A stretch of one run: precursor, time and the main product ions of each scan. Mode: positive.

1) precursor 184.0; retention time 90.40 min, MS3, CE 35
86.0	999
125.0	152

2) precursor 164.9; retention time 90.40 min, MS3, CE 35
99.0	31
129.0	148
146.9	999

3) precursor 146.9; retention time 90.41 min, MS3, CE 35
61.0	79
69.0	999
81.0	41
111.0	165
128.9	447

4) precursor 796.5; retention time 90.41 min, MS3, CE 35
457.8	57
677.7	82
778.4	999

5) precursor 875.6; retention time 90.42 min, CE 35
266.3	39
284.4	67
420.4	192
438.4	999

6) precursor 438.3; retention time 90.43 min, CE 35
267.4	51
284.3	159
285.3	255
420.3	470
421.3	999

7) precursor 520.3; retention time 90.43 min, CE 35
184.1	105
502.4	999

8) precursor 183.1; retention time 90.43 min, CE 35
128.9	117
146.8	511
164.9	999

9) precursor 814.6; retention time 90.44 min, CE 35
689.3	36
778.5	56
796.0	262
796.7	999

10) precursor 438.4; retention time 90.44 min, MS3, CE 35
266.4	60
284.3	293
420.4	999

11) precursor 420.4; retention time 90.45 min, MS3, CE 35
266.3	999

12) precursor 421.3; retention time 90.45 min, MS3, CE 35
266.3	220
267.3	999

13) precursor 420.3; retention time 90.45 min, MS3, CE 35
266.3	999
267.3	106

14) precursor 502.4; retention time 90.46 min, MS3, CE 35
443.3	999

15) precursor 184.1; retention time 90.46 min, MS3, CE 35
86.1	912
125.0	999
165.9	188

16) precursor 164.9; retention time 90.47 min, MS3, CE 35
83.0	39
129.0	209
147.0	999

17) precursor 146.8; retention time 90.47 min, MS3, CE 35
69.0	999
110.7	61

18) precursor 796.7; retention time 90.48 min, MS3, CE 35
518.5	126
536.6	152
634.8	475
778.6	999

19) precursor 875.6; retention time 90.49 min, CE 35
284.4	54
420.2	248
438.3	999
660.4	67

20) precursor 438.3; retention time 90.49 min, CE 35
266.3	45
267.3	36
284.3	288
285.3	210
420.4	999
421.3	793

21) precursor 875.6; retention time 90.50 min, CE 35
266.4	32
420.4	98
438.3	999
439.4	166

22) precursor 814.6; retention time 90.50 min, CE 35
504.0	55
726.4	42
769.3	34
796.5	999

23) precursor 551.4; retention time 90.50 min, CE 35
438.4	999

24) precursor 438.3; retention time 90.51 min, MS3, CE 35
266.5	40
284.4	210
364.2	60
420.4	999

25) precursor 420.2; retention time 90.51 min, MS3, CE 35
262.9	49
266.3	999

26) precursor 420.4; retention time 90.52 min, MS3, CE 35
266.3	999
267.3	81

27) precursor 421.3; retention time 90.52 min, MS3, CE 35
266.5	274
267.4	999

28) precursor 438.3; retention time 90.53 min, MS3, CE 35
266.5	47
284.3	246
364.1	32
420.4	999

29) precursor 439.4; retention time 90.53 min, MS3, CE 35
221.3	83
285.4	279
370.6	102
395.2	104
421.3	999

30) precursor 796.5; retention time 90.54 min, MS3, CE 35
315.6	101
482.4	145
613.7	43
712.5	53
778.4	999

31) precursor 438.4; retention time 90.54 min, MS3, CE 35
284.4	252
420.4	999

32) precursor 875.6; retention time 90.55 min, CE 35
284.4	48
420.4	102
438.3	999
660.7	46

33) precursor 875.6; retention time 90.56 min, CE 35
284.1	54
285.3	40
420.3	137
438.4	999
439.4	117
660.7	47

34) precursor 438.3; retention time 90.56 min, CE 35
284.5	96
285.4	204
286.4	63
421.3	999
422.4	387

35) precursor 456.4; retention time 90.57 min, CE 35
137.0	35
295.2	285
397.4	999

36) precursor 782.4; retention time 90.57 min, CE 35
266.1	149
351.5	558
352.5	604
454.3	136
483.6	219
513.4	133
551.5	400
590.3	318
618.5	84
648.7	687
653.7	273
657.6	201
664.7	64
718.8	195
721.1	999
723.7	96
738.5	402
746.4	676
763.3	135

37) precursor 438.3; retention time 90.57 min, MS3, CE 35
266.5	78
284.4	205
420.4	999

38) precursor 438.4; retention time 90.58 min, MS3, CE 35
266.4	73
284.3	296
420.4	999

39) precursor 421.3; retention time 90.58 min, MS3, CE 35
266.4	181
267.3	999

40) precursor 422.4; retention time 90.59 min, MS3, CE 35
266.3	522
267.3	515
268.3	999

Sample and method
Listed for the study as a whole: food metagenome, blank sample
Acquired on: LTQ-FT (Thermo Fisher Scientific)
Run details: food: Pork hum; organism: food metagenome
Project: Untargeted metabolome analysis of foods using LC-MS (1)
